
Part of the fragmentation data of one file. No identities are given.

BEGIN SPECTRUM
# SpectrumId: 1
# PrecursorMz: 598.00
mass/charge	RelativeIntensity
86.000	13
100.000	6
146.000	5
174.000	100
175.000	18
176.000	7
END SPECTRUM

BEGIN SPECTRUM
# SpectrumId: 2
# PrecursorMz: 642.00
mass/charge	RelativeIntensity
73.000	100
75.000	9
103.000	20
129.000	20
147.000	25
169.000	17
191.000	10
204.000	28
217.000	19
361.000	23
END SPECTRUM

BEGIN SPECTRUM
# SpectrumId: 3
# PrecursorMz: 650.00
mass/charge	RelativeIntensity
71.000	29
73.000	100
75.000	17
179.000	20
209.000	19
219.000	26
236.000	28
249.000	31
518.000	23
519.000	18
END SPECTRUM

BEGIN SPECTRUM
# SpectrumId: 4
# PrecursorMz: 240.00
mass/charge	RelativeIntensity
73.000	23
74.000	8
75.000	28
86.000	100
87.000	10
103.000	4
130.000	5
146.000	7
170.000	3
END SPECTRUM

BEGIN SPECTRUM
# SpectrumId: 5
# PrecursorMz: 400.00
mass/charge	RelativeIntensity
73.000	100
74.000	9
75.000	15
101.000	7
133.000	11
147.000	44
148.000	7
189.000	5
233.000	10
245.000	6
END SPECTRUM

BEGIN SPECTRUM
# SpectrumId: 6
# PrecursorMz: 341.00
mass/charge	RelativeIntensity
73.000	100
74.000	8
86.000	42
100.000	25
133.000	17
147.000	27
174.000	96
175.000	18
176.000	8
248.000	14
END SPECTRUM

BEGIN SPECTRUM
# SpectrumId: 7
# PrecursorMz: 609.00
mass/charge	RelativeIntensity
73.000	22
86.000	47
89.000	9
100.000	22
130.000	8
154.000	9
155.000	8
156.000	21
174.000	100
175.000	17
END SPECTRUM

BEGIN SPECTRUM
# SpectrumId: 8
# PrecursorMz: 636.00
mass/charge	RelativeIntensity
73.000	100
74.000	11
82.000	12
86.000	50
100.000	23
102.000	24
154.000	47
156.000	16
174.000	63
175.000	11
END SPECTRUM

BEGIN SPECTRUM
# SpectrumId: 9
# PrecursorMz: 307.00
mass/charge	RelativeIntensity
73.000	77
74.000	7
84.000	4
100.000	8
139.000	15
147.000	23
155.000	100
156.000	11
229.000	5
END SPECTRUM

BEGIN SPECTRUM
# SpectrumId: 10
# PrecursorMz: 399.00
mass/charge	RelativeIntensity
73.000	38
112.000	5
139.000	11
155.000	100
229.000	4
257.000	5
END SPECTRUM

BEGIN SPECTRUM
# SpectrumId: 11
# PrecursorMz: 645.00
mass/charge	RelativeIntensity
73.000	52
91.000	16
93.000	9
115.000	10
175.000	12
191.000	6
254.000	16
263.000	100
264.000	24
278.000	13
END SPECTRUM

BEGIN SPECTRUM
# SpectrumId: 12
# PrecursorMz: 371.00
mass/charge	RelativeIntensity
72.000	9
73.000	100
74.000	20
75.000	80
100.000	11
116.000	32
130.000	14
131.000	9
147.000	12
159.000	50
END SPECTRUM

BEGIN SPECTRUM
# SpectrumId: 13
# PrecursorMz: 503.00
mass/charge	RelativeIntensity
73.000	100
74.000	10
75.000	7
89.000	8
100.000	7
128.000	5
147.000	8
155.000	6
171.000	6
275.000	14
END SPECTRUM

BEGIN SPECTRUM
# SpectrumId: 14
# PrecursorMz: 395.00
mass/charge	RelativeIntensity
73.000	75
74.000	21
75.000	100
83.000	21
84.000	25
90.000	19
116.000	16
155.000	24
156.000	53
173.000	60
END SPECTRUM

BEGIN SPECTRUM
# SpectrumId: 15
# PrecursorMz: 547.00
mass/charge	RelativeIntensity
73.000	58
74.000	9
75.000	30
84.000	22
86.000	26
100.000	15
156.000	18
174.000	100
175.000	17
200.000	20
END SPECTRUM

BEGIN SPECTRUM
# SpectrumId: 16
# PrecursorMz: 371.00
mass/charge	RelativeIntensity
73.000	100
74.000	8
75.000	19
103.000	28
117.000	19
133.000	10
147.000	40
189.000	8
205.000	13
217.000	27
END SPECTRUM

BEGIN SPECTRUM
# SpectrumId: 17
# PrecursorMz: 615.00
mass/charge	RelativeIntensity
73.000	100
84.000	24
89.000	5
103.000	24
117.000	14
133.000	6
147.000	29
148.000	4
205.000	8
217.000	10
END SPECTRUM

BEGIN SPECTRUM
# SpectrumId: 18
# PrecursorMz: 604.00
mass/charge	RelativeIntensity
73.000	100
74.000	8
75.000	8
84.000	23
103.000	14
117.000	6
144.000	7
147.000	19
174.000	6
217.000	5
END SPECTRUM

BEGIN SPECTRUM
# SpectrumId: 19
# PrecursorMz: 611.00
mass/charge	RelativeIntensity
73.000	100
74.000	9
75.000	15
103.000	8
128.000	6
129.000	6
147.000	12
186.000	35
218.000	10
246.000	7
END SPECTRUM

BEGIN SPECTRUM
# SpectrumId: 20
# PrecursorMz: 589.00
mass/charge	RelativeIntensity
73.000	100
74.000	6
75.000	10
103.000	13
129.000	14
147.000	20
204.000	27
205.000	6
217.000	10
361.000	9
END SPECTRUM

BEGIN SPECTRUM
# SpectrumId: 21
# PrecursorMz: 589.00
mass/charge	RelativeIntensity
73.000	100
74.000	9
75.000	6
103.000	19
129.000	19
147.000	31
191.000	19
204.000	68
205.000	14
217.000	26
END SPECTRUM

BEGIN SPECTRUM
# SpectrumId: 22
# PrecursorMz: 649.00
mass/charge	RelativeIntensity
73.000	100
74.000	9
75.000	10
103.000	33
129.000	31
147.000	25
191.000	10
204.000	91
205.000	19
217.000	22
END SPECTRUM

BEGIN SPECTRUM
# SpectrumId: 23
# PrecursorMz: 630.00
mass/charge	RelativeIntensity
75.000	84
79.000	32
81.000	41
91.000	41
93.000	32
95.000	45
105.000	41
107.000	32
119.000	33
129.000	100
END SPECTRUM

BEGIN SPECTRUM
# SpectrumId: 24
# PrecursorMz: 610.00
mass/charge	RelativeIntensity
73.000	100
103.000	25
129.000	17
147.000	17
169.000	18
204.000	33
217.000	36
271.000	13
361.000	42
362.000	15
END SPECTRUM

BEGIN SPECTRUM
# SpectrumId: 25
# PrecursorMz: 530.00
mass/charge	RelativeIntensity
73.000	100
103.000	25
117.000	15
129.000	19
147.000	31
169.000	13
204.000	77
205.000	22
217.000	23
361.000	27
END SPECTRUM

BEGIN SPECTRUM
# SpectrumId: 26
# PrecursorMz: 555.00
mass/charge	RelativeIntensity
72.000	4
73.000	100
74.000	11
75.000	31
100.000	10
187.000	4
188.000	5
331.000	7
END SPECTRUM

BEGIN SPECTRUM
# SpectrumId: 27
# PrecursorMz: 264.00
mass/charge	RelativeIntensity
70.000	18
71.000	100
83.000	10
84.000	12
85.000	74
97.000	6
98.000	8
99.000	17
112.000	5
113.000	7
END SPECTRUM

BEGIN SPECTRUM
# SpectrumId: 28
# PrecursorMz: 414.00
mass/charge	RelativeIntensity
73.000	100
74.000	9
75.000	14
103.000	7
117.000	83
118.000	9
129.000	7
147.000	15
160.000	13
217.000	7
END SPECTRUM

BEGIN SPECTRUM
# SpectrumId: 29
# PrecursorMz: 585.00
mass/charge	RelativeIntensity
73.000	24
75.000	17
82.000	100
83.000	6
101.000	3
130.000	5
172.000	51
173.000	7
174.000	4
END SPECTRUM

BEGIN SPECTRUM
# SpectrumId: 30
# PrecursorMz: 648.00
mass/charge	RelativeIntensity
73.000	100
74.000	18
75.000	40
103.000	19
128.000	12
129.000	19
144.000	21
147.000	33
234.000	45
235.000	9
END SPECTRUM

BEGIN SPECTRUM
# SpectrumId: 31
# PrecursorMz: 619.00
mass/charge	RelativeIntensity
73.000	100
74.000	9
75.000	10
103.000	24
117.000	8
147.000	30
191.000	8
205.000	11
217.000	11
319.000	12
END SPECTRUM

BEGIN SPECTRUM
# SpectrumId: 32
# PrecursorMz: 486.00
mass/charge	RelativeIntensity
73.000	100
74.000	9
75.000	6
103.000	24
117.000	5
133.000	5
147.000	24
148.000	4
217.000	22
218.000	4
END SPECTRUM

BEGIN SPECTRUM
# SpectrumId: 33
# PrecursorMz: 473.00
mass/charge	RelativeIntensity
73.000	100
74.000	9
75.000	13
117.000	23
129.000	9
131.000	7
133.000	5
147.000	16
219.000	5
292.000	7
END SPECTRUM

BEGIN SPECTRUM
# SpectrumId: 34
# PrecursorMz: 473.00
mass/charge	RelativeIntensity
73.000	100
74.000	8
75.000	6
103.000	17
117.000	11
129.000	7
147.000	28
205.000	12
217.000	12
319.000	11
END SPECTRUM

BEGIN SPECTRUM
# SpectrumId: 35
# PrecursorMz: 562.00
mass/charge	RelativeIntensity
73.000	100
74.000	8
75.000	7
103.000	14
117.000	5
133.000	6
147.000	19
204.000	5
217.000	9
292.000	8
END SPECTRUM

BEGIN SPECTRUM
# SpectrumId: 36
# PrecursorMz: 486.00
mass/charge	RelativeIntensity
73.000	100
74.000	9
75.000	8
103.000	10
117.000	8
129.000	6
147.000	28
205.000	8
292.000	9
333.000	9
END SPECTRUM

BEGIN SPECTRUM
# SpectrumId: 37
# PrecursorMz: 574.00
mass/charge	RelativeIntensity
73.000	100
74.000	8
103.000	25
117.000	7
129.000	7
147.000	23
204.000	7
205.000	9
217.000	10
319.000	10
END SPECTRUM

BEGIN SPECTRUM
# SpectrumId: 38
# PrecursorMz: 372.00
mass/charge	RelativeIntensity
70.000	21
73.000	100
75.000	9
99.000	20
103.000	25
113.000	10
117.000	20
147.000	42
205.000	16
217.000	34
END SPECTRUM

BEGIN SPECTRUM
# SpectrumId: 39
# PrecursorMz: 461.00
mass/charge	RelativeIntensity
73.000	100
74.000	9
102.000	9
103.000	9
117.000	15
130.000	8
147.000	41
205.000	8
220.000	10
292.000	11
END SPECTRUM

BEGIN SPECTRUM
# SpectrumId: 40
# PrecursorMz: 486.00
mass/charge	RelativeIntensity
73.000	100
74.000	8
75.000	5
103.000	9
117.000	5
147.000	27
205.000	5
217.000	8
292.000	7
333.000	7
END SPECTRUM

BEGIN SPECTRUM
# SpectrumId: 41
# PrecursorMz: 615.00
mass/charge	RelativeIntensity
73.000	100
74.000	10
75.000	9
103.000	4
129.000	4
147.000	15
217.000	5
219.000	42
220.000	8
255.000	10
END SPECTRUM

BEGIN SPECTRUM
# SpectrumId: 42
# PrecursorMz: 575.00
mass/charge	RelativeIntensity
73.000	100
74.000	8
75.000	9
117.000	33
131.000	5
133.000	6
147.000	24
204.000	16
292.000	9
333.000	8
END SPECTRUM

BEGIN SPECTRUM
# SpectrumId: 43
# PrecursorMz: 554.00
mass/charge	RelativeIntensity
73.000	100
74.000	9
75.000	14
103.000	7
117.000	4
129.000	5
133.000	6
147.000	9
204.000	9
217.000	9
END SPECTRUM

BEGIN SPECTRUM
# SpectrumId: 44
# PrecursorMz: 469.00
mass/charge	RelativeIntensity
73.000	100
74.000	7
75.000	7
147.000	12
191.000	3
204.000	3
219.000	15
255.000	10
345.000	11
346.000	4
END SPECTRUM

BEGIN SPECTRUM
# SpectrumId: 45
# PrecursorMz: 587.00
mass/charge	RelativeIntensity
73.000	100
74.000	8
133.000	4
143.000	5
147.000	24
148.000	4
189.000	4
292.000	8
333.000	13
334.000	5
END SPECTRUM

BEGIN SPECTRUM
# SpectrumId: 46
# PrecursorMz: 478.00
mass/charge	RelativeIntensity
73.000	100
74.000	8
75.000	7
86.000	20
100.000	10
147.000	8
174.000	99
175.000	18
176.000	8
179.000	5
END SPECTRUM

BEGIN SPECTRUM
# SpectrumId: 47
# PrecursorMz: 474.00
mass/charge	RelativeIntensity
73.000	100
74.000	8
75.000	10
83.000	10
117.000	7
133.000	10
147.000	32
231.000	8
245.000	26
246.000	6
END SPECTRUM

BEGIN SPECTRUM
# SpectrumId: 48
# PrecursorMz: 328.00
mass/charge	RelativeIntensity
73.000	100
74.000	11
75.000	47
100.000	12
103.000	22
116.000	32
132.000	13
144.000	11
147.000	11
186.000	15
END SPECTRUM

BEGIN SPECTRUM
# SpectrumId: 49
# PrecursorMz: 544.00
mass/charge	RelativeIntensity
73.000	100
74.000	9
89.000	6
100.000	7
103.000	7
128.000	8
147.000	9
155.000	7
167.000	15
168.000	6
END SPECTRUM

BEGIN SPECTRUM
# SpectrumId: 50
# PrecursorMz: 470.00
mass/charge	RelativeIntensity
73.000	100
74.000	15
75.000	17
95.000	12
133.000	8
147.000	10
185.000	8
209.000	10
216.000	7
217.000	12
END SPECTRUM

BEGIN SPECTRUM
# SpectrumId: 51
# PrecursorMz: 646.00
mass/charge	RelativeIntensity
73.000	100
74.000	8
147.000	42
148.000	6
156.000	4
228.000	27
229.000	57
230.000	13
231.000	4
331.000	8
END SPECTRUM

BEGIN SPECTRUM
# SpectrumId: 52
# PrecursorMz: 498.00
mass/charge	RelativeIntensity
73.000	100
74.000	9
75.000	13
129.000	5
133.000	4
147.000	13
156.000	6
170.000	4
217.000	48
218.000	10
END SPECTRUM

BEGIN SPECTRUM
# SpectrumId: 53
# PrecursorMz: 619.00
mass/charge	RelativeIntensity
73.000	100
74.000	10
75.000	8
133.000	6
143.000	7
147.000	18
160.000	28
189.000	5
333.000	20
334.000	7
END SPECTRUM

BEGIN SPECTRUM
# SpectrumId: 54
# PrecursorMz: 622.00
mass/charge	RelativeIntensity
73.000	78
89.000	9
143.000	24
160.000	100
161.000	10
171.000	10
189.000	14
333.000	68
334.000	23
335.000	10
END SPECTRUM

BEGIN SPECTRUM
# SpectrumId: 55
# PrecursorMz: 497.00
mass/charge	RelativeIntensity
73.000	56
74.000	4
75.000	9
191.000	55
192.000	10
193.000	5
204.000	100
END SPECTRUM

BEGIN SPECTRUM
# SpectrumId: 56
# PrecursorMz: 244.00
mass/charge	RelativeIntensity
78.000	7
82.000	7
84.000	100
85.000	6
92.000	9
118.000	6
119.000	9
133.000	30
161.000	11
162.000	12
END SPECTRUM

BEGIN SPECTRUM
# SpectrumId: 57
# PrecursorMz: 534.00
mass/charge	RelativeIntensity
73.000	100
74.000	8
86.000	48
91.000	26
100.000	24
117.000	10
147.000	7
174.000	80
175.000	14
176.000	12
END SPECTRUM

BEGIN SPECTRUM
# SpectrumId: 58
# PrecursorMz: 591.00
mass/charge	RelativeIntensity
73.000	100
74.000	8
75.000	7
89.000	7
103.000	45
133.000	6
147.000	17
189.000	5
217.000	19
307.000	5
END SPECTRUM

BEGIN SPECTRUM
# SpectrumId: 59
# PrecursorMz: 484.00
mass/charge	RelativeIntensity
73.000	53
74.000	5
86.000	35
100.000	17
130.000	4
156.000	7
174.000	100
175.000	18
176.000	8
179.000	4
END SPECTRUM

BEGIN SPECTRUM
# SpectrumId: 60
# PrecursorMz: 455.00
mass/charge	RelativeIntensity
73.000	100
74.000	8
103.000	9
117.000	12
147.000	20
191.000	8
204.000	51
205.000	10
217.000	9
235.000	11
END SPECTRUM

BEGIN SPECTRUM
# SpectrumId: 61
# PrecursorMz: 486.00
mass/charge	RelativeIntensity
73.000	100
74.000	8
75.000	10
103.000	13
117.000	15
147.000	13
204.000	47
205.000	9
217.000	9
279.000	7
END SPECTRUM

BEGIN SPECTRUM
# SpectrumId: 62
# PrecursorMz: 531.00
mass/charge	RelativeIntensity
73.000	100
74.000	9
75.000	9
103.000	19
117.000	5
129.000	10
147.000	22
204.000	56
205.000	12
217.000	10
END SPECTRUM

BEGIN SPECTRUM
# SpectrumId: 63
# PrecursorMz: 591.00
mass/charge	RelativeIntensity
73.000	100
74.000	9
103.000	12
117.000	12
129.000	10
147.000	26
204.000	63
205.000	17
206.000	6
217.000	12
END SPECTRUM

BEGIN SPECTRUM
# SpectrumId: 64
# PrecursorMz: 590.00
mass/charge	RelativeIntensity
73.000	100
74.000	9
75.000	13
103.000	17
117.000	14
129.000	8
147.000	23
204.000	33
205.000	9
361.000	7
END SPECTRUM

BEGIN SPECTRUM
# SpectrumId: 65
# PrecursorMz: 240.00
mass/charge	RelativeIntensity
70.000	4
73.000	9
74.000	8
75.000	31
76.000	3
86.000	100
87.000	9
103.000	6
170.000	4
188.000	5
END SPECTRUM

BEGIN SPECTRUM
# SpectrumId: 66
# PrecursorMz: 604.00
mass/charge	RelativeIntensity
70.000	9
73.000	100
74.000	9
75.000	7
82.000	22
84.000	11
89.000	7
116.000	43
144.000	11
147.000	18
END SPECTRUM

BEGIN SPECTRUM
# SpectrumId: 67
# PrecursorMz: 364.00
mass/charge	RelativeIntensity
77.000	7
78.000	75
86.000	14
100.000	9
102.000	22
106.000	69
136.000	85
137.000	12
180.000	100
181.000	15
END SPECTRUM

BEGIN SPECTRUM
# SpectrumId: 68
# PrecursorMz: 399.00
mass/charge	RelativeIntensity
73.000	100
74.000	11
75.000	21
77.000	6
100.000	21
117.000	5
147.000	11
218.000	5
232.000	24
233.000	5
END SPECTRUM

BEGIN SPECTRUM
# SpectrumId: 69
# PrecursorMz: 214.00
mass/charge	RelativeIntensity
78.000	7
82.000	8
84.000	100
85.000	6
92.000	9
118.000	6
119.000	8
133.000	28
161.000	10
162.000	11
END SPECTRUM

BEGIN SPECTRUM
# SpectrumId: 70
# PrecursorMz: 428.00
mass/charge	RelativeIntensity
86.000	22
100.000	11
130.000	6
146.000	3
172.000	6
174.000	100
175.000	18
176.000	7
200.000	4
214.000	6
END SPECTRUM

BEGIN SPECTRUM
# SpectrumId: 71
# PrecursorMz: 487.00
mass/charge	RelativeIntensity
73.000	100
74.000	11
86.000	18
100.000	19
128.000	21
156.000	74
174.000	65
175.000	11
230.000	14
317.000	13
END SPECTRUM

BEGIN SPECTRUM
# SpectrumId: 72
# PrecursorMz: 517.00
mass/charge	RelativeIntensity
73.000	100
103.000	10
129.000	11
147.000	31
148.000	10
204.000	65
205.000	15
217.000	13
220.000	13
319.000	12
END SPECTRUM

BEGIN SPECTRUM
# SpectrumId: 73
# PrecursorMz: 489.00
mass/charge	RelativeIntensity
73.000	100
74.000	8
75.000	7
103.000	8
147.000	14
148.000	6
204.000	34
205.000	9
220.000	7
319.000	8
END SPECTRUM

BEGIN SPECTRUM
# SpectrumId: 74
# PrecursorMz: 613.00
mass/charge	RelativeIntensity
73.000	18
84.000	16
89.000	20
101.000	19
211.000	13
257.000	10
299.000	27
357.000	100
358.000	30
359.000	13
END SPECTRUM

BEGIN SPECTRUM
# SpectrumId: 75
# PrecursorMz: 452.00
mass/charge	RelativeIntensity
73.000	100
103.000	32
117.000	11
129.000	10
133.000	11
147.000	32
157.000	10
205.000	17
217.000	11
319.000	20
END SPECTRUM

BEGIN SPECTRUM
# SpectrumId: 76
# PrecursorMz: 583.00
mass/charge	RelativeIntensity
73.000	100
74.000	9
75.000	8
103.000	26
147.000	21
156.000	12
186.000	7
214.000	7
217.000	8
446.000	11
END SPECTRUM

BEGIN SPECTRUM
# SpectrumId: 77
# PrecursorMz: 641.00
mass/charge	RelativeIntensity
70.000	8
73.000	100
74.000	9
75.000	17
103.000	8
147.000	15
186.000	44
187.000	7
218.000	12
246.000	8
END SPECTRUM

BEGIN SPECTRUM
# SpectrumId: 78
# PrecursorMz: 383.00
mass/charge	RelativeIntensity
73.000	100
74.000	9
75.000	21
77.000	4
140.000	34
141.000	5
142.000	4
147.000	9
230.000	30
231.000	7
END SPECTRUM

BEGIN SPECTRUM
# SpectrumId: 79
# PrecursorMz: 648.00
mass/charge	RelativeIntensity
73.000	100
74.000	9
103.000	12
117.000	10
129.000	10
147.000	25
204.000	21
205.000	9
217.000	12
361.000	8
END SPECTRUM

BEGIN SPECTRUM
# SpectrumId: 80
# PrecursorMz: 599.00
mass/charge	RelativeIntensity
70.000	10
71.000	11
73.000	100
74.000	10
75.000	21
175.000	20
188.000	31
192.000	12
208.000	7
236.000	38
END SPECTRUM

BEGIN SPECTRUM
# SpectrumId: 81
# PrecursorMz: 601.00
mass/charge	RelativeIntensity
73.000	100
74.000	8
75.000	26
103.000	7
129.000	6
133.000	4
147.000	12
204.000	20
217.000	6
361.000	7
END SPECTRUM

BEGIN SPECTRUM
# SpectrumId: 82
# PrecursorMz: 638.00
mass/charge	RelativeIntensity
73.000	100
129.000	6
147.000	16
169.000	35
170.000	5
204.000	12
211.000	10
230.000	5
299.000	8
315.000	15
END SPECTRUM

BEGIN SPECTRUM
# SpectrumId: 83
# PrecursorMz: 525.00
mass/charge	RelativeIntensity
71.000	38
73.000	95
75.000	71
81.000	40
91.000	38
95.000	41
105.000	39
107.000	31
119.000	31
129.000	100
END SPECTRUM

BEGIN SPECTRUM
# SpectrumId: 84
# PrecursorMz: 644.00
mass/charge	RelativeIntensity
75.000	100
79.000	50
81.000	59
91.000	57
93.000	47
95.000	56
105.000	57
107.000	39
119.000	50
129.000	73
END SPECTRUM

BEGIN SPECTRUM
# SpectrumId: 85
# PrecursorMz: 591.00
mass/charge	RelativeIntensity
73.000	100
74.000	9
75.000	7
103.000	14
129.000	14
147.000	27
191.000	17
204.000	77
205.000	15
217.000	16
END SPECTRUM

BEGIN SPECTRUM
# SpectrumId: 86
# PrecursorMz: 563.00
mass/charge	RelativeIntensity
71.000	8
73.000	100
74.000	9
75.000	7
103.000	24
129.000	6
133.000	6
147.000	21
217.000	11
292.000	9
END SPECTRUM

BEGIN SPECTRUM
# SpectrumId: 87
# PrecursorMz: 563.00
mass/charge	RelativeIntensity
73.000	100
74.000	9
75.000	6
103.000	8
117.000	13
133.000	6
147.000	33
148.000	5
205.000	10
217.000	13
END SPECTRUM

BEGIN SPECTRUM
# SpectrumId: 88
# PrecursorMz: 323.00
mass/charge	RelativeIntensity
72.000	5
73.000	100
74.000	9
75.000	17
77.000	4
147.000	15
156.000	81
157.000	10
230.000	5
258.000	4
END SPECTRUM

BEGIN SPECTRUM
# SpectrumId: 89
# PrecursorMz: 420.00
mass/charge	RelativeIntensity
73.000	100
74.000	8
75.000	6
103.000	23
129.000	10
133.000	5
147.000	22
217.000	12
307.000	6
319.000	5
END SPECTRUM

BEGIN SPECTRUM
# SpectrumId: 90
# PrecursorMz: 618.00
mass/charge	RelativeIntensity
73.000	100
74.000	8
75.000	7
103.000	20
117.000	9
133.000	6
147.000	28
205.000	6
217.000	10
245.000	6
END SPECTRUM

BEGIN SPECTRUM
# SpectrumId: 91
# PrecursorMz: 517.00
mass/charge	RelativeIntensity
73.000	100
74.000	9
103.000	19
117.000	9
129.000	10
147.000	28
157.000	9
205.000	15
217.000	10
319.000	18
END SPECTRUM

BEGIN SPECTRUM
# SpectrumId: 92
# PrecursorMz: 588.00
mass/charge	RelativeIntensity
73.000	100
74.000	9
75.000	14
103.000	5
117.000	24
129.000	7
131.000	5
147.000	13
204.000	7
219.000	8
END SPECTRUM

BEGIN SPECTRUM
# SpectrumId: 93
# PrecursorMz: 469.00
mass/charge	RelativeIntensity
73.000	100
74.000	9
75.000	12
147.000	7
255.000	5
345.000	4
355.000	12
356.000	4
368.000	3
END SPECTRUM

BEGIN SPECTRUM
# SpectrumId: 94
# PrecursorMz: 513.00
mass/charge	RelativeIntensity
73.000	100
74.000	9
75.000	10
103.000	7
129.000	7
133.000	3
147.000	15
355.000	7
END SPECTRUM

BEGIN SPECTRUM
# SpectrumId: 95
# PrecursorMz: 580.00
mass/charge	RelativeIntensity
73.000	100
74.000	9
75.000	10
133.000	5
147.000	17
167.000	5
219.000	24
255.000	16
345.000	19
346.000	7
END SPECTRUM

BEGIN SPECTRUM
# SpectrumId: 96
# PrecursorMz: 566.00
mass/charge	RelativeIntensity
73.000	100
74.000	7
145.000	5
147.000	18
236.000	5
239.000	5
249.000	17
255.000	16
345.000	16
346.000	6
END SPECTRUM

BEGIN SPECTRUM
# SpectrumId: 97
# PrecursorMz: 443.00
mass/charge	RelativeIntensity
73.000	100
74.000	10
75.000	11
89.000	9
100.000	6
128.000	6
147.000	10
155.000	7
171.000	7
275.000	12
END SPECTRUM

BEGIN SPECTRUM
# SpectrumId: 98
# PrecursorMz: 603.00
mass/charge	RelativeIntensity
73.000	100
74.000	9
75.000	11
147.000	9
169.000	38
192.000	13
230.000	15
258.000	8
299.000	7
315.000	23
END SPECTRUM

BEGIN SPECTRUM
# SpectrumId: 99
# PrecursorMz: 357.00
mass/charge	RelativeIntensity
73.000	100
74.000	9
75.000	25
86.000	22
100.000	13
133.000	7
147.000	32
174.000	78
175.000	14
304.000	14
END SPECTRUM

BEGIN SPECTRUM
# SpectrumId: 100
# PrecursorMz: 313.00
mass/charge	RelativeIntensity
73.000	32
86.000	35
100.000	33
114.000	4
130.000	3
133.000	4
174.000	100
175.000	18
176.000	7
END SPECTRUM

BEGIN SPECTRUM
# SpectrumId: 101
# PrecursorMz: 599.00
mass/charge	RelativeIntensity
78.000	71
106.000	68
136.000	88
137.000	10
160.000	16
180.000	100
181.000	10
195.000	3
END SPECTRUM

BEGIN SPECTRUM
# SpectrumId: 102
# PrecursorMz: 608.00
mass/charge	RelativeIntensity
86.000	64
89.000	10
100.000	37
101.000	10
130.000	11
154.000	10
155.000	8
156.000	22
174.000	100
175.000	18
END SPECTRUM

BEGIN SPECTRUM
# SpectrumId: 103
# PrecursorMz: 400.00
mass/charge	RelativeIntensity
73.000	100
75.000	21
115.000	10
117.000	10
133.000	7
147.000	31
148.000	4
149.000	6
247.000	11
255.000	6
END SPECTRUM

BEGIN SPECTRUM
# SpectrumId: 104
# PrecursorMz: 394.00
mass/charge	RelativeIntensity
71.000	63
73.000	100
74.000	8
85.000	15
99.000	4
133.000	4
239.000	25
240.000	5
342.000	13
343.000	5
END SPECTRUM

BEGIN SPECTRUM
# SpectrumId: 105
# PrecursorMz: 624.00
mass/charge	RelativeIntensity
73.000	100
75.000	16
86.000	19
100.000	17
128.000	19
156.000	62
174.000	54
175.000	9
230.000	11
317.000	10
END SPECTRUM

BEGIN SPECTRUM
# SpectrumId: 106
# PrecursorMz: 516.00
mass/charge	RelativeIntensity
73.000	100
74.000	8
103.000	17
117.000	9
129.000	9
147.000	25
157.000	8
205.000	13
217.000	7
319.000	15
END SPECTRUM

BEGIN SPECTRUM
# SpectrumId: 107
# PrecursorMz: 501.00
mass/charge	RelativeIntensity
73.000	100
74.000	9
75.000	10
103.000	24
129.000	14
133.000	7
147.000	24
204.000	58
205.000	12
217.000	12
END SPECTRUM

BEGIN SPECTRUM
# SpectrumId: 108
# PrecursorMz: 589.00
mass/charge	RelativeIntensity
73.000	100
74.000	9
103.000	13
117.000	15
129.000	11
147.000	30
204.000	62
205.000	20
217.000	12
321.000	9
END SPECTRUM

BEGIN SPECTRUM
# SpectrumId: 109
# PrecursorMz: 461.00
mass/charge	RelativeIntensity
73.000	100
74.000	8
75.000	9
102.000	6
103.000	8
117.000	12
133.000	6
147.000	29
220.000	6
292.000	7
END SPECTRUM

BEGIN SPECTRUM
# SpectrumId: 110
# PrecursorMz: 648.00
mass/charge	RelativeIntensity
73.000	100
74.000	9
103.000	15
117.000	12
129.000	11
147.000	28
204.000	26
205.000	10
217.000	14
361.000	15
END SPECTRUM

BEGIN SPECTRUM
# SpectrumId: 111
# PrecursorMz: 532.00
mass/charge	RelativeIntensity
73.000	100
74.000	9
103.000	14
129.000	15
147.000	24
160.000	11
169.000	10
204.000	32
217.000	16
361.000	14
END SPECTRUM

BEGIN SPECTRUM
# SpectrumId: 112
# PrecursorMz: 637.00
mass/charge	RelativeIntensity
71.000	6
73.000	100
74.000	6
75.000	6
236.000	21
237.000	37
238.000	8
502.000	14
503.000	11
504.000	4
END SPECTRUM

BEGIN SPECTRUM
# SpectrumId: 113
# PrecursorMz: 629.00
mass/charge	RelativeIntensity
73.000	100
103.000	23
129.000	25
147.000	24
169.000	16
204.000	38
217.000	26
271.000	11
361.000	26
362.000	10
END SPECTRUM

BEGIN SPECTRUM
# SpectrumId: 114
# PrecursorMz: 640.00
mass/charge	RelativeIntensity
73.000	100
103.000	20
117.000	8
169.000	12
191.000	11
205.000	7
207.000	10
217.000	26
361.000	22
362.000	8
END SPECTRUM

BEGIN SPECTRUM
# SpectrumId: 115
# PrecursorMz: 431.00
mass/charge	RelativeIntensity
73.000	100
75.000	11
79.000	9
103.000	14
129.000	43
147.000	18
204.000	74
205.000	14
217.000	17
379.000	10
END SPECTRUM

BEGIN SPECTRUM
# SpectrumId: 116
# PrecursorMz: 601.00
mass/charge	RelativeIntensity
73.000	100
74.000	7
75.000	9
103.000	11
117.000	7
129.000	12
147.000	14
169.000	9
217.000	10
361.000	8
END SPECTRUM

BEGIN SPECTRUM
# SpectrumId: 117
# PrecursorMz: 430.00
mass/charge	RelativeIntensity
73.000	100
79.000	11
103.000	10
129.000	28
147.000	32
204.000	81
205.000	16
206.000	6
217.000	21
379.000	7
END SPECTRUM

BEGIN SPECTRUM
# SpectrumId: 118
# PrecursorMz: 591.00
mass/charge	RelativeIntensity
73.000	100
74.000	7
103.000	16
129.000	27
147.000	17
169.000	6
205.000	8
217.000	17
218.000	17
290.000	8
END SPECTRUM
